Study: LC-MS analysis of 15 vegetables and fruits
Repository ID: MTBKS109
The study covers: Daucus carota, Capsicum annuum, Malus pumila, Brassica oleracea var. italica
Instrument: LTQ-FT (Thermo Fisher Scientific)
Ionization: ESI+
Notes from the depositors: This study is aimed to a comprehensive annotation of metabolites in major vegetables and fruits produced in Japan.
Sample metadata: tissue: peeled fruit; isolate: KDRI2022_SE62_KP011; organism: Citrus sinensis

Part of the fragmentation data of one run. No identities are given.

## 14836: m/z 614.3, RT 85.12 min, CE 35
peak(195.0, 17)
peak(220.9, 14)
peak(251.2, 28)
peak(293.1, 14)
peak(305.7, 14)
peak(337.1, 30)
peak(349.4, 23)
peak(386.5, 14)
peak(454.8, 24)
peak(482.4, 14)
peak(510.3, 16)
peak(511.1, 18)
peak(527.3, 13)
peak(536.8, 24)
peak(552.3, 15)
peak(554.9, 20)
peak(572.2, 15)
peak(573.3, 24)
peak(577.8, 34)
peak(596.0, 100)
peak(596.7, 49)
peak(605.1, 24)

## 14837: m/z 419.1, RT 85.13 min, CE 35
peak(371.2, 15)
peak(386.2, 22)
peak(389.1, 84)
peak(390.2, 7)
peak(401.3, 6)
peak(404.1, 100)
peak(405.2, 8)

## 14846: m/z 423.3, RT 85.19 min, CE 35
peak(215.1, 5)
peak(243.4, 5)
peak(259.3, 5)
peak(261.3, 7)
peak(283.2, 4)
peak(303.4, 5)
peak(333.2, 5)
peak(351.3, 11)
peak(363.2, 7)
peak(365.3, 11)
peak(369.3, 18)
peak(377.2, 7)
peak(387.2, 29)
peak(405.3, 100)

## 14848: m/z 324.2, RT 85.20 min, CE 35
peak(268.1, 100)

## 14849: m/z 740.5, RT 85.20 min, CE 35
peak(599.6, 100)

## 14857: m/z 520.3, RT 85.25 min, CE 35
peak(184.0, 38)
peak(502.4, 100)

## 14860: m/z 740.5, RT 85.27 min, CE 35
peak(599.6, 100)

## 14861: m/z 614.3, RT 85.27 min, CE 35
peak(293.1, 40)
peak(321.2, 26)
peak(330.0, 46)
peak(338.1, 42)
peak(368.3, 39)
peak(375.1, 28)
peak(409.2, 47)
peak(438.2, 70)
peak(484.2, 38)
peak(510.5, 33)
peak(527.2, 26)
peak(554.1, 26)
peak(556.5, 37)
peak(568.3, 48)
peak(569.8, 42)
peak(570.4, 36)
peak(573.1, 63)
peak(581.5, 59)
peak(583.4, 68)
peak(595.5, 74)
peak(596.3, 100)
peak(597.1, 39)

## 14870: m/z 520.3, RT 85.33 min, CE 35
peak(184.0, 41)
peak(502.4, 100)

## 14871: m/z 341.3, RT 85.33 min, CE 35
peak(121.0, 5)
peak(134.9, 8)
peak(231.2, 5)
peak(247.3, 8)
peak(323.3, 100)

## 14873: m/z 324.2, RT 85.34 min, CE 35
peak(268.1, 100)

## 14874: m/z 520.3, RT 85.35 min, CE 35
peak(184.0, 24)
peak(184.9, 10)
peak(503.4, 100)

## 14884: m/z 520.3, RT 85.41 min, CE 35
peak(184.0, 36)
peak(502.4, 100)

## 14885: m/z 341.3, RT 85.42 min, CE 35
peak(121.0, 5)
peak(135.1, 8)
peak(231.2, 5)
peak(247.2, 10)
peak(305.2, 5)
peak(323.2, 100)

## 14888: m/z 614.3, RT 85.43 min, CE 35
peak(220.9, 20)
peak(335.1, 17)
peak(356.2, 18)
peak(360.8, 31)
peak(407.4, 17)
peak(409.2, 17)
peak(410.2, 17)
peak(451.1, 25)
peak(467.9, 23)
peak(471.1, 25)
peak(484.5, 22)
peak(497.7, 33)
peak(498.5, 22)
peak(520.4, 24)
peak(527.5, 17)
peak(568.0, 78)
peak(577.6, 17)
peak(578.9, 57)
peak(582.4, 23)
peak(595.6, 60)
peak(596.5, 100)
peak(597.4, 56)

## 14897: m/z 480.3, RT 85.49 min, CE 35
peak(339.3, 86)
peak(419.2, 10)
peak(462.2, 100)

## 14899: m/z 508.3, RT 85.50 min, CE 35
peak(184.0, 36)
peak(490.4, 100)

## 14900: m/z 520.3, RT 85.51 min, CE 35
peak(184.1, 35)
peak(185.1, 8)
peak(502.7, 14)
peak(503.5, 100)

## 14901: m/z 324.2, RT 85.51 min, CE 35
peak(268.1, 100)

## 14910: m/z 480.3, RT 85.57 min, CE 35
peak(339.4, 75)
peak(419.2, 9)
peak(462.2, 100)

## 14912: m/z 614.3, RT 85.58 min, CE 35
peak(289.2, 23)
peak(295.2, 26)
peak(354.0, 30)
peak(393.2, 45)
peak(454.3, 24)
peak(456.0, 22)
peak(469.3, 24)
peak(485.0, 34)
peak(514.0, 32)
peak(522.5, 24)
peak(527.0, 25)
peak(537.6, 24)
peak(554.4, 34)
peak(568.3, 100)
peak(569.1, 25)
peak(572.5, 22)
peak(578.4, 55)
peak(581.4, 28)
peak(582.3, 59)
peak(595.8, 96)
peak(596.4, 66)
peak(597.4, 59)

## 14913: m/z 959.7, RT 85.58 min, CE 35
peak(321.5, 20)
peak(339.4, 24)
peak(425.4, 25)
peak(449.3, 15)
peak(462.2, 42)
peak(480.2, 52)
peak(549.2, 23)
peak(587.4, 22)
peak(619.4, 62)
peak(669.4, 63)
peak(690.3, 25)
peak(737.8, 28)
peak(751.3, 31)
peak(791.8, 17)
peak(817.8, 50)
peak(840.5, 46)
peak(861.1, 100)
peak(898.0, 52)
peak(900.5, 13)
peak(922.9, 37)
peak(925.4, 62)
peak(941.4, 16)

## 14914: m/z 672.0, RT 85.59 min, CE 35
peak(217.8, 19)
peak(229.7, 21)
peak(265.0, 18)
peak(301.1, 23)
peak(411.5, 24)
peak(418.9, 23)
peak(449.3, 34)
peak(473.5, 17)
peak(483.5, 26)
peak(493.5, 16)
peak(509.5, 16)
peak(513.5, 25)
peak(515.4, 20)
peak(541.2, 58)
peak(551.3, 25)
peak(573.5, 44)
peak(613.4, 19)
peak(625.9, 17)
peak(632.4, 22)
peak(636.2, 38)
peak(653.5, 100)
peak(654.5, 34)

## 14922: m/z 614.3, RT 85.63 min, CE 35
peak(205.2, 17)
peak(235.1, 17)
peak(238.0, 20)
peak(333.0, 20)
peak(339.7, 17)
peak(352.0, 21)
peak(381.4, 30)
peak(382.3, 18)
peak(410.5, 17)
peak(415.2, 20)
peak(515.2, 27)
peak(519.1, 21)
peak(533.1, 17)
peak(553.6, 19)
peak(556.3, 18)
peak(568.3, 18)
peak(568.9, 41)
peak(576.6, 28)
peak(577.9, 35)
peak(595.4, 47)
peak(596.6, 100)
peak(597.5, 28)

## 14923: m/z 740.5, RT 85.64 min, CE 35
peak(599.6, 100)

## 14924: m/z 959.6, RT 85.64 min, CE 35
peak(301.2, 6)
peak(352.6, 4)
peak(355.4, 7)
peak(447.3, 15)
peak(462.0, 19)
peak(462.7, 5)
peak(480.2, 100)
peak(577.5, 10)
peak(587.3, 13)
peak(612.7, 4)
peak(637.1, 8)
peak(651.1, 10)
peak(771.6, 15)
peak(898.8, 5)
peak(912.7, 16)
peak(925.1, 11)
peak(941.5, 5)

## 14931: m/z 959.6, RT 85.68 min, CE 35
peak(333.2, 6)
peak(339.2, 6)
peak(363.6, 12)
peak(462.3, 4)
peak(480.3, 100)
peak(617.2, 4)
peak(628.8, 7)
peak(679.4, 5)
peak(823.6, 5)
peak(832.2, 10)
peak(857.9, 12)
peak(898.1, 7)
peak(901.5, 7)
peak(915.5, 7)
peak(918.7, 9)
peak(940.7, 5)
peak(951.2, 6)

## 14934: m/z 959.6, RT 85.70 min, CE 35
peak(339.3, 36)
peak(340.4, 32)
peak(351.1, 5)
peak(433.2, 5)
peak(445.3, 4)
peak(462.4, 11)
peak(474.3, 19)
peak(480.2, 100)
peak(481.3, 40)
peak(523.3, 10)
peak(600.4, 4)
peak(656.0, 14)
peak(673.7, 5)
peak(678.3, 4)
peak(696.7, 10)
peak(734.3, 7)
peak(756.5, 4)
peak(898.5, 16)
peak(902.9, 4)
peak(918.9, 5)
peak(924.6, 7)

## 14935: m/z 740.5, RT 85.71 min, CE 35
peak(599.6, 100)

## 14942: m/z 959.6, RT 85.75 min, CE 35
peak(339.5, 24)
peak(451.5, 8)
peak(462.2, 25)
peak(480.3, 100)
peak(588.3, 5)
peak(671.3, 14)
peak(691.8, 19)
peak(729.1, 5)
peak(741.1, 10)
peak(757.2, 5)
peak(809.1, 6)
peak(826.0, 6)
peak(829.2, 9)
peak(841.3, 5)
peak(887.6, 10)
peak(923.4, 6)
peak(940.9, 12)
peak(941.6, 6)

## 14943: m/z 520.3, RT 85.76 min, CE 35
peak(184.1, 35)
peak(502.4, 100)

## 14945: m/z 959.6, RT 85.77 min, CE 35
peak(322.4, 6)
peak(339.4, 5)
peak(462.2, 21)
peak(479.5, 8)
peak(480.2, 100)
peak(638.8, 6)
peak(839.8, 4)
peak(860.5, 5)
peak(899.4, 9)
peak(925.7, 7)
peak(945.3, 4)

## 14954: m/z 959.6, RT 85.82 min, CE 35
peak(339.4, 16)
peak(462.1, 16)
peak(479.7, 6)
peak(480.3, 100)
peak(495.3, 6)
peak(780.0, 12)
peak(829.7, 5)
peak(893.2, 5)
peak(941.1, 8)

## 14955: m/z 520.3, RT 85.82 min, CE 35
peak(184.1, 33)
peak(502.4, 100)

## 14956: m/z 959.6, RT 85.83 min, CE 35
peak(339.3, 9)
peak(340.4, 6)
peak(462.2, 19)
peak(480.2, 100)
peak(481.2, 33)
peak(533.6, 4)
peak(593.5, 4)
peak(798.3, 4)
peak(881.5, 7)
peak(941.3, 4)

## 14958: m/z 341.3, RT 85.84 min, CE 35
peak(121.0, 6)
peak(135.1, 5)
peak(247.3, 8)
peak(323.2, 100)

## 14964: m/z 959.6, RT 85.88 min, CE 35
peak(339.2, 11)
peak(349.1, 4)
peak(462.3, 26)
peak(480.4, 100)
peak(615.2, 6)
peak(639.5, 10)
peak(713.7, 6)
peak(842.2, 6)
peak(885.6, 25)
peak(902.6, 5)
peak(915.5, 6)

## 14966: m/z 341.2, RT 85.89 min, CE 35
peak(121.0, 5)
peak(135.0, 5)
peak(247.3, 7)
peak(305.4, 4)
peak(323.2, 100)

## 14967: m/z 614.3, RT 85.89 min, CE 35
peak(193.1, 17)
peak(201.1, 22)
peak(218.9, 16)
peak(261.3, 26)
peak(287.5, 23)
peak(306.5, 15)
peak(308.5, 17)
peak(371.3, 15)
peak(409.6, 19)
peak(426.4, 31)
peak(472.4, 17)
peak(526.1, 21)
peak(554.3, 18)
peak(559.8, 17)
peak(568.5, 17)
peak(572.9, 43)
peak(579.1, 15)
peak(582.0, 29)
peak(583.0, 14)
peak(595.7, 67)
peak(596.5, 100)
peak(597.3, 45)

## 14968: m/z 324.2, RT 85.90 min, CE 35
peak(268.1, 100)

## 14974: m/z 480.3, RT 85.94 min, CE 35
peak(339.3, 71)
peak(419.2, 7)
peak(462.2, 100)

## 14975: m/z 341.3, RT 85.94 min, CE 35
peak(121.0, 5)
peak(135.0, 5)
peak(247.3, 7)
peak(323.2, 100)

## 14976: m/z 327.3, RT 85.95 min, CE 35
peak(214.1, 6)
peak(250.2, 5)
peak(282.2, 6)
peak(292.2, 8)
peak(310.2, 100)

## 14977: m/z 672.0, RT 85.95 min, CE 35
peak(253.3, 19)
peak(276.9, 23)
peak(279.5, 20)
peak(337.3, 19)
peak(397.2, 27)
peak(451.1, 21)
peak(453.1, 22)
peak(467.3, 24)
peak(483.5, 26)
peak(499.6, 28)
peak(507.9, 19)
peak(515.5, 25)
peak(540.8, 21)
peak(567.4, 49)
peak(568.5, 22)
peak(609.4, 41)
peak(626.6, 19)
peak(635.5, 43)
peak(637.6, 20)
peak(653.4, 100)
peak(654.2, 26)
peak(655.2, 23)

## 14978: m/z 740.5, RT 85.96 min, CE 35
peak(599.5, 100)

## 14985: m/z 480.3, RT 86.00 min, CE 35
peak(339.3, 74)
peak(419.1, 7)
peak(462.2, 100)

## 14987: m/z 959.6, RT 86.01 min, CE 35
peak(308.3, 13)
peak(339.4, 12)
peak(407.6, 8)
peak(411.4, 8)
peak(462.5, 20)
peak(468.0, 14)
peak(479.5, 22)
peak(480.3, 100)
peak(550.5, 6)
peak(555.6, 7)
peak(603.5, 11)
peak(607.1, 14)
peak(613.5, 5)
peak(631.4, 17)
peak(661.3, 7)
peak(683.4, 8)
peak(688.4, 14)
peak(703.3, 14)
peak(829.7, 6)
peak(885.4, 15)
peak(929.4, 13)
peak(941.4, 10)

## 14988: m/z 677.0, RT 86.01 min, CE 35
peak(326.5, 15)
peak(393.4, 23)
peak(404.3, 16)
peak(429.3, 14)
peak(459.4, 17)
peak(464.6, 17)
peak(477.3, 25)
peak(513.3, 17)
peak(517.5, 17)
peak(544.1, 13)
peak(575.3, 23)
peak(576.5, 18)
peak(581.4, 23)
peak(617.5, 29)
peak(631.3, 16)
peak(632.8, 12)
peak(640.5, 12)
peak(641.4, 23)
peak(643.6, 43)
peak(658.2, 34)
peak(659.4, 100)
peak(667.6, 12)

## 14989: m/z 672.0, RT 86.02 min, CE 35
peak(323.2, 19)
peak(331.1, 25)
peak(411.0, 38)
peak(424.7, 27)
peak(438.1, 26)
peak(449.0, 30)
peak(475.3, 23)
peak(499.2, 57)
peak(505.3, 62)
peak(510.5, 21)
peak(555.1, 23)
peak(567.3, 54)
peak(583.3, 21)
peak(597.4, 28)
peak(602.0, 19)
peak(626.1, 43)
peak(627.3, 48)
peak(635.5, 34)
peak(637.5, 23)
peak(648.5, 59)
peak(653.5, 100)
peak(655.0, 36)

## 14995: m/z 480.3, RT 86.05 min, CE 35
peak(339.3, 71)
peak(419.2, 7)
peak(462.2, 100)

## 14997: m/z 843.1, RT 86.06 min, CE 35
peak(279.1, 40)
peak(352.2, 74)
peak(363.2, 61)
peak(389.7, 28)
peak(461.3, 36)
peak(466.9, 38)
peak(481.2, 33)
peak(493.7, 40)
peak(550.1, 45)
peak(563.2, 55)
peak(626.4, 24)
peak(639.5, 35)
peak(671.1, 44)
peak(689.5, 100)
peak(741.6, 42)
peak(767.6, 34)
peak(771.2, 42)
peak(781.0, 70)
peak(782.2, 68)
peak(805.7, 54)
peak(810.1, 30)
peak(824.4, 77)

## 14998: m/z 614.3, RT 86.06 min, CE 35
peak(209.1, 25)
peak(261.2, 12)
peak(306.9, 19)
peak(339.1, 16)
peak(344.0, 20)
peak(408.2, 23)
peak(441.4, 15)
peak(454.1, 15)
peak(479.2, 25)
peak(516.5, 17)
peak(517.2, 12)
peak(528.7, 17)
peak(539.5, 15)
peak(561.2, 18)
peak(568.5, 12)
peak(578.4, 56)
peak(581.3, 19)
peak(582.6, 13)
peak(596.4, 100)
peak(597.3, 65)
peak(598.7, 14)
peak(599.5, 14)

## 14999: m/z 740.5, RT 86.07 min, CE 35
peak(599.5, 100)

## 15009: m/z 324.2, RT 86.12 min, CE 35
peak(268.2, 100)
peak(294.1, 8)
peak(309.1, 5)

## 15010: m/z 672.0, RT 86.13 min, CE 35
peak(237.0, 21)
peak(323.2, 20)
peak(376.8, 18)
peak(383.1, 19)
peak(411.4, 19)
peak(419.2, 34)
peak(429.3, 21)
peak(501.5, 19)
peak(523.3, 17)
peak(527.5, 23)
peak(551.3, 19)
peak(567.2, 43)
peak(583.5, 29)
peak(584.3, 19)
peak(597.3, 36)
peak(610.9, 21)
peak(627.4, 18)
peak(635.6, 24)
peak(637.4, 21)
peak(653.3, 100)
peak(654.7, 16)
peak(655.4, 18)

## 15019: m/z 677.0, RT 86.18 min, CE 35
peak(329.2, 20)
peak(345.1, 59)
peak(370.5, 27)
peak(373.2, 30)
peak(385.3, 26)
peak(427.4, 25)
peak(491.5, 28)
peak(495.1, 39)
peak(499.6, 26)
peak(511.3, 20)
peak(547.2, 32)
peak(573.8, 37)
peak(575.3, 21)
peak(594.9, 21)
peak(619.3, 21)
peak(631.2, 28)
peak(633.5, 31)
peak(642.4, 29)
peak(643.1, 24)
peak(653.7, 21)
peak(658.1, 43)
peak(659.2, 100)

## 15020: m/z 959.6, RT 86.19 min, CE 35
peak(293.4, 5)
peak(339.4, 7)
peak(351.5, 14)
peak(480.1, 100)
peak(499.3, 17)
peak(515.5, 4)
peak(535.5, 8)
peak(592.2, 10)
peak(595.5, 6)
peak(609.2, 15)
peak(635.8, 13)
peak(761.1, 12)
peak(763.3, 9)
peak(773.4, 7)
peak(797.3, 15)
peak(877.7, 18)
peak(885.7, 5)
peak(917.4, 6)

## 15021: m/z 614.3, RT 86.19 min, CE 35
peak(214.7, 13)
peak(334.2, 24)
peak(340.6, 17)
peak(350.4, 21)
peak(426.0, 16)
peak(454.4, 13)
peak(487.6, 14)
peak(524.2, 12)
peak(526.1, 14)
peak(539.3, 43)
peak(553.7, 30)
peak(560.8, 12)
peak(565.1, 18)
peak(573.0, 29)
peak(578.2, 20)
peak(578.9, 16)
peak(582.3, 24)
peak(585.8, 16)
peak(589.5, 14)
peak(590.7, 12)
peak(596.1, 100)
peak(597.2, 29)

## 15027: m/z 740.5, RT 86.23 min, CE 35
peak(599.5, 100)

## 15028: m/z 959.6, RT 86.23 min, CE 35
peak(339.5, 60)
peak(379.3, 40)
peak(415.3, 26)
peak(423.3, 16)
peak(480.2, 46)
peak(549.4, 12)
peak(594.3, 28)
peak(677.7, 21)
peak(711.2, 19)
peak(723.4, 12)
peak(739.4, 26)
peak(743.3, 11)
peak(786.2, 17)
peak(829.4, 16)
peak(879.4, 41)
peak(886.4, 14)
peak(899.4, 12)
peak(913.9, 10)
peak(923.1, 100)
peak(925.6, 12)
peak(941.3, 27)
peak(959.5, 15)
